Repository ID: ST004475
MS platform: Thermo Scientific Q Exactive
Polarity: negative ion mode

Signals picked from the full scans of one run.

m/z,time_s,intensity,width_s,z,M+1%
162.906,85,7.8e4,8,-,-
138.890,86,1.4e5,6,-,-
194.956,86,1.4e5,18,-,-
170.848,86,9.6e4,5,-,-
179.955,86,8.8e4,5,-,-
162.773,86,7.0e4,4,-,-
208.845,86,6.7e4,9,-,-
250.048,86,6.4e4,2,-,-
369.068,86,6.0e4,3,-,-
319.140,86,5.6e4,4,-,-
206.057,86,5.5e4,9,-,-
168.832,86,3.4e5,10,-,-
447.044,86,3.2e5,10,1,19
71.014,86,2.3e5,24,-,-
192.049,86,1.9e5,4,-,-
333.092,86,1.8e5,6,-,-
186.925,86,1.6e5,5,-,-
168.914,86,1.5e5,18,-,-
217.108,86,1.0e5,3,-,-
152.937,86,1.0e5,13,-,-
170.911,86,9.7e4,16,-,-
188.035,86,9.7e4,27,-,-
173.004,86,7.5e4,11,-,-
210.842,86,7.3e4,13,-,-
214.988,86,5.8e4,13,-,-
469.220,86,5.2e4,5,-,-
541.074,87,2.3e5,6,-,-
543.071,87,2.1e5,6,-,-
841.579,87,1.0e5,15,-,-
248.973,87,8.9e4,18,-,-
96.960,87,8.5e4,28,-,-
162.772,87,8.4e4,16,-,-
276.978,87,7.7e4,9,-,-
194.906,87,7.4e4,15,-,-
97.965,87,7.3e4,7,-,-
154.934,87,7.3e4,15,-,-
178.859,87,6.7e4,9,-,-
208.935,87,6.5e4,11,-,-
215.967,87,6.3e4,8,-,-
187.134,87,5.7e4,7,-,-
545.068,87,5.7e4,8,-,-
170.829,87,5.1e4,15,-,-
154.966,87,5.1e4,3,-,-
102.028,87,3.8e4,16,-,-
132.886,87,1.4e5,14,-,-
210.931,87,7.1e4,16,-,-
129.893,87,5.5e4,14,-,-
130.996,88,3.0e5,13,-,-
227.023,88,1.4e5,10,-,-
152.884,88,1.3e5,18,-,-
130.957,88,1.0e5,8,-,-
160.908,88,7.2e4,6,-,-
319.056,88,6.6e4,8,-,-
178.978,88,5.7e4,15,-,-
368.247,88,5.2e4,9,-,-
299.202,88,3.9e4,9,-,-
330.919,88,1.3e5,14,-,-
413.073,88,4.6e4,5,-,-
150.887,89,1.3e5,16,-,-
816.575,89,6.0e4,18,-,-
251.945,89,5.7e4,15,-,-
130.944,89,4.1e4,17,-,-
148.864,90,6.1e4,20,-,-
283.080,90,4.6e4,16,-,-
85.974,90,3.8e4,25,-,-
252.942,90,1.9e5,21,-,-
197.118,90,4.0e4,15,-,-
154.087,90,3.3e4,13,-,-
254.939,91,8.7e4,15,-,-
258.921,91,6.1e4,12,-,-
179.035,91,3.6e4,9,-,-
139.998,91,3.5e4,8,-,-
239.033,91,3.2e4,2,-,-
140.994,92,8.8e4,13,-,-
195.900,92,8.0e4,4,-,-
332.916,92,5.4e4,12,-,-
276.932,92,4.3e4,12,-,-
159.056,92,3.8e4,8,-,-
126.905,93,1.6e5,4,-,-
197.958,93,1.3e5,20,-,-
169.017,93,6.9e4,21,-,-
199.954,93,5.1e4,18,-,-
217.108,93,5.0e4,9,-,-
84.951,93,4.0e4,12,-,-
138.056,93,4.9e4,16,-,-
141.070,94,2.8e5,7,-,-
239.129,94,3.5e4,16,-,-
146.867,94,1.8e5,23,-,-
140.963,95,2.9e5,8,-,-
144.870,95,1.7e5,24,-,-
162.906,96,5.4e4,11,-,-
199.896,96,4.5e4,15,-,-
515.287,96,3.1e4,5,-,-
212.970,97,3.3e4,17,-,-
816.531,97,5.7e4,14,-,-
129.006,100,8.0e4,29,-,-
195.724,100,5.4e4,5,-,-
554.346,100,3.5e4,4,-,-
195.899,101,4.6e4,12,-,-
307.112,101,3.3e4,15,-,-
140.964,102,1.7e5,7,-,-
141.071,102,1.4e5,4,-,-
197.720,102,6.3e4,5,-,-
160.777,102,4.9e4,5,-,-
162.773,102,4.5e4,5,-,-
160.908,102,4.4e4,13,-,-
162.906,102,4.1e4,12,-,-
110.899,102,4.6e4,25,-,-
242.961,105,3.4e4,24,-,-
100.023,106,3.3e4,12,-,-
278.938,106,3.3e4,23,-,-
221.842,110,8.5e4,8,-,-
269.838,110,3.6e4,14,-,-
263.852,110,3.5e4,8,-,-
271.835,110,3.3e4,18,-,-
259.816,111,2.8e5,8,-,-
219.845,111,1.3e5,8,-,-
177.845,111,8.3e4,8,-,-
179.842,111,7.7e4,7,-,-
87.973,111,6.2e4,12,-,-
253.827,111,5.4e4,7,-,-
258.819,111,5.1e4,6,-,-
256.822,111,4.9e4,7,-,-
519.348,111,4.2e4,9,-,-
299.829,111,4.1e4,9,-,-
301.826,111,3.7e4,7,-,-
223.849,111,3.6e4,5,-,-
209.949,111,1.9e5,6,1,12
146.966,111,6.8e4,7,-,-
459.327,112,1.2e5,9,1,30
195.976,112,1.1e5,12,-,-
106.041,112,9.7e4,14,-,-
215.052,112,8.9e4,10,-,-
193.979,112,7.9e4,13,-,-
200.961,112,7.7e4,12,-,-
116.004,112,5.1e4,9,-,-
206.942,112,3.7e4,11,-,-
93.021,112,3.2e4,15,-,-
325.184,113,3.5e5,8,1,18
186.104,113,2.9e5,21,1,12
142.973,113,1.5e5,11,-,-
301.217,113,1.4e5,4,-,-
140.976,113,1.4e5,12,-,-
82.030,113,8.4e4,48,-,-
218.031,113,5.3e4,4,-,-
144.970,113,5.0e4,10,-,-
197.973,113,5.0e4,11,-,-
105.961,113,4.2e4,38,-,-
204.942,113,4.0e4,14,-,-
118.001,113,3.6e4,7,-,-
158.072,113,3.5e4,8,-,-
281.249,113,2.2e5,4,1,19
299.202,113,2.1e5,4,1,20
118.918,113,8.4e4,2,-,-
295.264,113,6.4e4,3,-,-
181.135,113,5.3e4,11,-,-
339.200,113,5.2e4,12,-,-
161.936,113,4.2e4,12,-,-
199.964,113,4.1e4,7,-,-
116.929,114,3.2e5,19,-,-
126.905,114,2.6e5,9,-,-
297.153,114,2.4e5,7,-,-
139.998,114,2.0e5,4,-,-
173.968,114,1.2e5,35,-,-
94.965,114,8.5e4,11,-,-
196.011,114,8.1e4,5,-,-
236.096,114,6.7e4,4,-,-
269.249,114,5.3e4,5,-,-
117.929,114,3.6e4,16,-,-
331.150,115,3.6e5,2,-,-
236.106,115,3.5e5,2,-,-
180.034,115,3.5e5,2,-,-
297.244,115,3.2e5,2,-,-
95.025,115,3.0e5,3,-,-
243.009,115,2.9e5,3,-,-
241.073,115,2.9e5,2,-,-
221.155,115,2.8e5,2,-,-
199.170,115,2.8e5,4,1,15
271.228,115,2.8e5,2,-,-
265.075,115,2.7e5,2,-,-
333.092,115,2.5e5,2,-,-
205.035,115,2.5e5,2,-,-
213.150,115,2.3e5,3,-,-
273.135,115,2.2e5,3,-,-
356.104,115,2.2e5,2,-,-
317.161,115,2.2e5,3,-,-
269.212,115,2.1e5,3,-,-
192.049,115,2.1e5,2,-,-
341.137,115,2.1e5,4,-,-
430.390,115,2.0e5,2,-,-
143.108,115,1.8e5,30,-,-
512.269,115,1.8e5,2,-,-
123.057,115,1.8e5,3,-,-
331.176,115,1.6e5,3,-,-
129.020,115,1.6e5,3,-,-
840.575,115,1.5e5,2,1,52
333.192,115,1.4e5,2,-,-
184.098,115,1.4e5,4,-,-
355.153,115,1.3e5,2,-,-
402.359,115,1.3e5,2,-,-
333.156,115,1.3e5,3,-,-
399.180,115,1.3e5,2,-,-
253.145,115,1.3e5,2,-,-
353.138,115,1.2e5,2,-,-
201.113,115,1.1e5,3,-,-
580.362,115,1.1e5,2,-,-
347.171,115,1.1e5,4,-,-
227.202,115,1.1e5,7,-,-
315.145,115,1.1e5,4,-,-
269.140,115,1.0e5,2,-,-
375.203,115,1.0e5,2,-,-
236.033,115,1.0e5,2,-,-
309.171,115,1.0e5,2,-,-
389.219,115,9.8e4,2,-,-
411.179,115,9.7e4,2,-,-
413.195,115,9.7e4,2,-,-
405.213,115,9.7e4,3,-,-
391.198,115,9.6e4,3,-,-
397.164,115,9.4e4,2,-,-
257.140,115,9.3e4,2,-,-
313.239,115,9.3e4,2,-,-
619.289,115,9.0e4,2,-,-
289.130,115,8.9e4,2,-,-
104.021,115,8.7e4,5,-,-
301.166,115,8.7e4,3,-,-
381.169,115,8.3e4,2,-,-
411.158,115,8.3e4,2,-,-
299.259,115,8.2e4,3,-,-
455.206,115,8.1e4,2,-,-
271.119,115,8.1e4,2,-,-
415.174,115,8.1e4,2,-,-
173.118,115,8.0e4,3,-,-
327.181,115,7.9e4,2,-,-
137.072,115,7.8e4,2,-,-
382.302,115,7.4e4,3,-,-
287.150,115,7.2e4,2,-,-
473.216,115,7.1e4,2,-,-
191.020,115,7.0e4,3,-,-
299.150,115,6.9e4,3,-,-
229.145,115,6.8e4,2,-,-
241.218,115,6.8e4,4,-,-
816.575,115,6.5e4,2,-,-
303.145,115,6.4e4,4,-,-
275.150,115,6.4e4,3,-,-
133.992,115,5.9e4,3,-,-
361.187,115,5.7e4,3,-,-
185.155,115,5.5e4,20,-,-
227.165,115,5.5e4,4,-,-
187.134,115,5.0e4,4,-,-
154.051,115,4.7e4,3,-,-
139.077,115,4.6e4,8,-,-
239.129,115,4.4e4,3,-,-
149.061,115,4.3e4,41,-,-
153.092,115,4.1e4,4,-,-
213.186,115,4.0e4,11,-,-
602.346,115,3.6e5,2,1,31
159.030,115,3.3e5,3,-,-
259.119,115,3.1e5,3,-,-
578.302,115,2.9e5,2,-,-
480.310,115,2.6e5,2,-,-
334.056,115,2.6e5,2,-,-
578.346,115,2.4e5,2,-,-
187.098,115,2.2e5,3,-,-
115.077,115,2.0e5,20,-,-
319.176,115,1.9e5,3,-,-
554.302,115,1.9e5,2,-,-
105.017,115,1.8e5,5,-,-
215.093,115,1.7e5,3,-,-
305.161,115,1.7e5,5,-,-
264.009,115,1.7e5,2,-,-
599.320,115,1.6e5,2,-,-
452.279,115,1.4e5,2,-,-
163.077,115,1.3e5,3,-,-
307.140,115,1.1e5,2,-,-
351.166,115,1.1e5,2,-,-
172.098,115,1.1e5,19,-,-
229.108,115,1.1e5,2,-,-
339.145,115,1.0e5,2,-,-
159.939,115,1.0e5,14,-,-
145.087,115,1.0e5,5,-,-
199.134,115,9.9e4,4,-,-
277.129,115,9.7e4,3,-,-
816.531,115,9.6e4,3,1,75
243.124,115,9.2e4,4,-,-
556.318,115,8.5e4,2,-,-
129.092,115,8.2e4,28,-,-
172.062,115,8.0e4,2,-,-
410.201,115,7.5e4,2,-,-
580.299,115,7.5e4,2,-,-
307.112,115,7.3e4,3,-,-
147.066,115,7.1e4,2,-,-
409.236,115,6.8e4,2,-,-
187.061,115,6.5e4,5,-,-
245.103,115,6.4e4,4,-,-
201.077,115,6.1e4,6,-,-
173.045,115,6.0e4,4,-,-
217.108,115,5.9e4,3,-,-
231.087,115,5.8e4,5,-,-
164.035,115,5.8e4,4,-,-
227.129,115,5.4e4,4,-,-
319.140,115,4.9e4,3,-,-
174.059,115,4.8e4,2,-,-
291.145,115,4.6e4,12,-,-
233.103,115,4.5e4,10,-,-
257.103,115,4.5e4,2,-,-
321.156,115,4.4e4,9,-,-
165.056,115,3.9e4,7,-,-
136.878,115,3.8e4,4,-,-
98.967,116,3.1e5,9,-,-
166.835,116,2.1e5,3,-,-
247.990,116,9.1e4,2,-,-
171.831,116,7.2e4,7,-,-
167.035,116,3.7e4,12,-,-
79.957,116,3.3e4,14,-,-
164.838,116,1.6e5,10,-,-
168.832,116,7.9e4,10,-,-
135.895,117,2.6e5,14,-,-
166.835,117,1.9e5,12,-,-
122.037,117,7.0e4,4,-,-
166.027,117,3.6e4,2,-,-
192.067,118,1.2e5,10,-,-
194.906,118,3.3e4,12,-,-
140.964,118,1.5e5,8,-,-
196.811,118,4.7e4,11,-,-
156.866,118,3.6e4,15,-,-
153.869,119,2.4e5,16,-,-
155.866,119,1.5e5,15,-,-
179.038,119,7.3e4,12,-,-
223.020,119,5.7e4,9,-,-
178.859,119,5.5e4,13,-,-
234.976,119,5.2e4,14,-,-
150.887,119,4.8e4,11,-,-
174.861,119,4.5e4,14,-,-
203.023,119,4.3e4,17,-,-
121.944,119,3.6e4,12,-,-
130.017,119,3.5e4,14,-,-
201.025,119,3.0e5,19,-,-
182.930,119,2.6e5,6,1,11
159.905,119,6.8e4,9,-,-
209.949,119,5.3e4,6,-,-
131.014,119,4.8e4,10,-,-
148.028,119,3.6e4,9,-,-
175.965,119,3.3e4,25,-,-
156.999,119,3.3e4,21,-,-
179.860,119,3.2e4,9,-,-
176.859,119,3.1e4,12,-,-
121.031,120,1.2e5,19,-,-
180.860,120,7.2e4,16,-,-
132.946,120,4.7e4,23,-,-
136.893,120,3.5e4,14,-,-
182.862,120,3.2e4,12,-,-
141.071,121,1.1e5,9,-,-
199.964,121,3.4e4,18,-,-
138.860,121,3.3e4,19,-,-
125.899,122,1.4e5,17,-,-
177.860,122,4.6e4,14,-,-
464.302,122,3.4e4,15,-,-
158.909,122,3.3e4,9,-,-
125.900,123,2.1e5,17,-,-
176.961,123,1.7e5,36,-,-
231.077,123,1.4e5,10,-,-
216.981,123,8.3e4,22,-,-
127.897,123,7.1e4,15,-,-
189.040,123,3.4e4,6,-,-
202.026,123,3.3e4,17,-,-
170.911,123,3.7e4,38,-,-
134.061,124,3.5e4,14,-,-
163.988,128,4.8e4,36,-,-
141.071,131,4.7e4,5,-,-
164.984,132,9.5e4,38,-,-
208.062,132,6.3e4,25,-,-
146.028,132,4.0e4,19,-,-
166.018,133,1.2e5,25,-,-
108.902,138,8.0e4,36,-,-
146.867,139,1.1e5,39,-,-
127.944,142,8.3e4,14,-,-
302.928,142,3.8e4,24,-,-
329.483,142,2.5e5,12,-,-
330.482,142,2.0e5,12,-,-
331.480,142,1.2e5,12,-,-
327.486,142,9.9e4,12,-,-
354.986,142,8.8e4,12,-,-
118.001,142,7.8e4,18,-,-
222.010,142,5.1e4,16,-,-
463.988,142,4.0e4,11,-,-
226.005,142,3.6e4,15,-,-
407.989,142,3.3e4,11,-,-
301.983,143,1.1e5,13,-,-
303.980,143,9.3e4,12,-,-
182.003,143,5.7e4,15,-,-
499.656,143,4.5e4,10,-,-
299.986,143,4.4e4,14,-,-
498.325,143,3.6e4,12,-,-
500.322,143,3.3e4,10,-,-
353.988,143,3.1e4,11,-,-
199.970,144,1.4e5,13,-,-
108.920,144,1.4e5,14,-,-
246.982,144,6.9e4,12,-,-
224.008,144,6.5e4,15,-,-
146.967,144,6.4e4,14,-,-
